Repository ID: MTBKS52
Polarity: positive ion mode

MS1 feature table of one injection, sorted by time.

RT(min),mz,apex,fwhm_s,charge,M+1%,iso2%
5.57,113.017,4.1e0,5,-,-,-
5.58,102.095,2.9e1,5,-,-,-
5.58,185.992,2.0e1,5,-,-,-
5.59,115.970,1.6e1,7,-,-,-
5.59,142.970,1.3e1,5,-,-,-
5.59,149.959,8.1e0,3,-,-,-
5.60,143.967,1.1e1,7,-,-,-
5.60,145.963,7.1e0,6,-,-,-
5.60,761.225,5.1e0,3,-,-,-
5.61,185.986,1.8e1,5,-,-,-
5.61,142.965,1.4e1,6,-,-,-
5.63,184.984,7.3e0,4,-,-,-
5.64,719.232,3.7e1,5,-,-,-
5.64,112.017,2.2e1,5,-,-,-
5.64,660.202,1.9e1,4,-,-,-
5.64,401.188,6.1e0,4,-,-,-
5.64,121.119,5.1e0,5,-,-,-
5.65,182.988,2.2e1,6,-,-,-
5.67,111.984,1.9e1,6,-,-,-
5.68,130.973,3.9e1,8,-,-,-
5.68,567.191,2.2e1,4,-,-,-
5.69,155.005,4.1e1,11,-,-,-
5.69,143.964,1.2e1,9,-,-,-
5.72,112.023,2.2e1,10,-,-,-
5.72,772.218,1.5e1,4,-,-,-
5.72,102.036,6.1e0,4,-,-,-
5.73,110.023,2.1e1,13,-,-,-
5.73,111.520,6.5e0,5,-,-,-
5.74,241.892,1.2e1,4,-,-,-
5.75,102.093,3.0e1,12,-,-,-
5.75,171.158,4.1e0,4,-,-,-
5.76,601.144,5.1e0,3,-,-,-
5.76,114.078,3.0e0,4,-,-,-
5.77,303.902,8.1e0,4,-,-,-
5.77,100.017,4.2e0,6,-,-,-
5.78,186.963,2.8e1,4,-,-,-
5.78,331.087,1.5e1,3,-,-,-
5.78,202.958,4.1e0,5,-,-,-
5.79,130.975,3.8e1,6,-,-,-
5.79,115.973,1.6e1,3,-,-,-
5.79,156.967,7.1e0,5,-,-,-
5.80,147.980,4.1e0,4,-,-,-
5.81,143.965,1.4e1,4,-,-,-
5.81,100.511,1.2e1,8,-,-,-
5.82,111.524,9.1e0,3,-,-,-
5.83,142.977,9.0e0,4,-,-,-
5.85,169.982,1.6e1,5,-,-,-
5.85,139.995,1.4e1,5,-,-,-
5.88,186.961,2.2e1,3,-,-,-
5.88,269.076,1.4e1,3,-,-,-
5.89,158.004,1.2e1,7,-,-,-
5.89,139.044,2.3e1,5,-,-,-
5.91,527.168,9.1e0,4,-,-,-
5.91,102.028,6.1e0,3,-,-,-
5.92,112.020,3.4e1,9,-,-,-
5.92,117.961,5.1e0,5,-,-,-
5.93,158.007,9.1e0,5,-,-,-
5.94,111.529,7.1e0,5,-,-,-
5.94,114.976,5.1e0,3,-,-,-
5.96,201.016,2.9e1,12,-,-,-
5.97,121.127,4.1e0,7,-,-,-
5.98,110.023,2.4e1,17,-,-,-
5.98,687.211,9.1e0,4,-,-,-
5.98,100.015,6.1e0,3,-,-,-
5.99,156.967,6.1e0,4,-,-,-
6.00,100.515,1.0e1,8,-,-,-
6.00,182.983,2.7e1,5,-,-,-
6.00,100.512,1.2e1,8,-,-,-
6.00,1048.333,7.1e0,4,-,-,-
6.01,111.986,1.8e1,12,-,-,-
6.01,143.965,1.1e1,3,-,-,-
6.02,155.006,4.2e1,3,-,-,-
6.02,182.993,2.6e1,10,-,-,-
6.02,115.969,1.5e1,7,-,-,-
6.02,107.074,7.1e0,9,-,-,-
6.04,699.199,4.1e1,5,1,55,-
6.04,469.130,1.6e1,6,-,-,-
6.04,241.892,7.1e0,5,-,-,-
6.04,140.996,6.0e0,7,-,-,-
6.05,110.020,1.6e1,5,-,-,-
6.07,111.990,2.2e1,4,-,-,-
6.07,126.961,4.1e0,5,-,-,-
6.08,102.095,3.6e1,20,-,-,-
6.08,139.024,4.0e0,4,-,-,-
6.09,102.012,5.1e0,6,-,-,-
6.11,100.511,1.4e1,5,-,-,-
6.12,121.126,5.1e0,7,-,-,-
6.13,689.223,4.3e1,5,-,-,-
6.13,102.031,6.1e0,4,-,-,-
6.13,171.152,4.1e0,6,-,-,-
6.13,117.937,4.1e0,4,-,-,-
6.14,112.021,2.8e1,10,-,-,-
6.14,112.966,8.7e0,4,-,-,-
6.14,159.967,8.2e0,8,-,-,-
6.15,186.966,3.0e1,8,-,-,-
6.15,129.947,4.1e0,6,-,-,-
6.15,925.303,4.1e0,5,-,-,-
6.16,156.015,6.6e0,2,-,-,-
6.16,111.989,2.2e1,3,-,-,-
6.16,115.970,1.6e1,6,-,-,-
6.17,201.010,2.2e1,5,-,-,-
6.18,101.509,3.0e0,4,-,-,-
6.19,144.996,6.1e0,2,-,-,-
6.20,124.955,4.1e0,5,-,-,-
6.22,155.003,3.7e1,10,-,-,-
6.22,100.513,1.4e1,6,-,-,-
6.22,117.943,6.1e0,3,-,-,-
6.24,169.978,1.9e1,5,-,-,-
6.24,982.880,5.1e0,3,-,-,-
6.25,126.957,5.1e0,3,-,-,-
6.26,112.018,2.9e1,18,-,-,-
6.26,236.947,1.0e1,3,-,-,-
6.26,107.073,6.1e0,4,-,-,-
6.27,186.959,3.7e1,5,-,-,-
6.27,689.211,1.7e1,4,-,-,-
6.27,287.062,1.1e1,3,-,-,-
6.31,111.524,8.1e0,15,-,-,-
6.31,771.224,6.1e0,3,-,-,-
6.31,129.955,4.1e0,6,-,-,-
6.33,114.974,1.3e1,5,-,-,-
6.33,143.040,5.1e0,3,-,-,-
6.33,169.982,1.7e1,11,-,-,-
6.33,112.517,5.9e0,4,-,-,-
6.34,145.934,1.2e1,4,-,-,-
6.35,185.994,2.0e1,7,-,-,-
6.35,139.989,1.5e1,4,-,-,-
6.36,155.005,3.1e1,6,-,-,-
6.37,201.013,3.6e1,10,-,-,-
6.37,112.018,2.5e1,3,-,-,-
6.37,126.954,3.0e0,4,-,-,-
6.38,172.000,1.2e1,5,-,-,-
6.38,130.014,6.1e0,6,-,-,-
6.38,102.014,5.1e0,4,-,-,-
6.38,115.971,1.6e1,5,-,-,-
6.39,124.957,4.1e0,5,-,-,-
6.40,223.988,6.1e0,3,-,-,-
6.40,121.130,4.1e0,5,-,-,-
6.41,241.886,8.1e0,6,-,-,-
6.42,138.986,5.4e0,4,-,-,-
6.42,107.077,5.1e0,4,-,-,-
6.43,140.994,5.0e0,3,-,-,-
6.43,179.001,3.6e0,5,-,-,-
6.44,117.966,7.1e0,5,-,-,-
6.44,153.020,5.1e0,4,-,-,-
6.44,890.598,7.1e0,3,-,-,-
6.44,102.511,4.1e0,5,-,-,-
6.45,100.511,2.0e1,5,-,-,-
6.46,405.117,1.1e1,4,-,-,-
6.47,185.994,2.1e1,5,-,-,-
6.47,145.934,1.2e1,4,-,-,-
6.48,182.986,3.0e1,8,-,-,-
6.49,141.000,5.1e0,5,-,-,-
6.49,101.073,3.0e0,7,-,-,-
6.51,155.004,4.2e1,12,-,-,-
6.52,112.019,2.9e1,8,-,-,-
6.52,103.094,4.1e0,2,-,-,-
6.53,111.524,1.1e1,6,-,-,-
6.53,149.962,6.1e0,3,-,-,-
6.53,155.979,3.4e0,6,-,-,-
6.54,130.973,4.3e1,6,-,-,-
6.55,171.996,1.0e1,5,-,-,-
6.56,115.967,1.9e1,4,-,-,-
6.57,139.999,9.7e0,8,-,-,-
6.58,169.977,1.2e1,4,-,-,-
6.58,391.301,4.2e0,3,-,-,-
6.60,130.969,4.1e1,4,-,-,-
6.61,110.524,4.5e0,8,-,-,-
6.61,313.921,4.1e0,5,-,-,-
6.64,112.964,1.2e1,3,-,-,-
6.64,101.018,3.0e0,4,-,-,-
6.65,258.902,8.0e0,4,-,-,-
6.65,243.897,5.8e0,6,-,-,-
6.66,114.976,1.0e1,6,-,-,-
6.66,102.014,8.7e0,5,-,-,-
6.67,156.979,6.1e0,3,-,-,-
6.67,117.937,5.1e0,5,-,-,-
6.69,112.020,2.8e1,10,-,-,-
6.69,1123.203,3.0e0,5,-,-,-
6.70,107.076,6.1e0,4,-,-,-
6.70,187.975,4.7e0,4,-,-,-
6.71,186.963,3.2e1,4,-,-,-
6.71,201.013,2.9e1,11,-,-,-
6.71,101.506,5.1e0,6,-,-,-
6.71,126.952,5.1e0,4,-,-,-
6.73,115.969,1.9e1,9,-,-,-
6.76,125.984,3.0e0,7,-,-,-
6.76,303.893,8.3e0,6,-,-,-
6.77,169.985,1.8e1,5,-,-,-
6.78,112.523,5.1e0,2,-,-,-
6.79,100.008,5.1e0,4,-,-,-
6.80,165.999,5.1e0,5,-,-,-
6.82,201.012,4.3e1,17,-,-,-
6.82,114.975,8.7e0,5,-,-,-
6.82,156.009,5.5e0,4,-,-,-
6.83,182.189,4.1e0,4,-,-,-
6.84,169.979,1.7e1,4,-,-,-
6.86,101.006,3.0e0,4,-,-,-
6.86,101.076,3.0e0,5,-,-,-
6.87,139.986,1.8e1,4,-,-,-
6.87,112.964,9.1e0,3,-,-,-
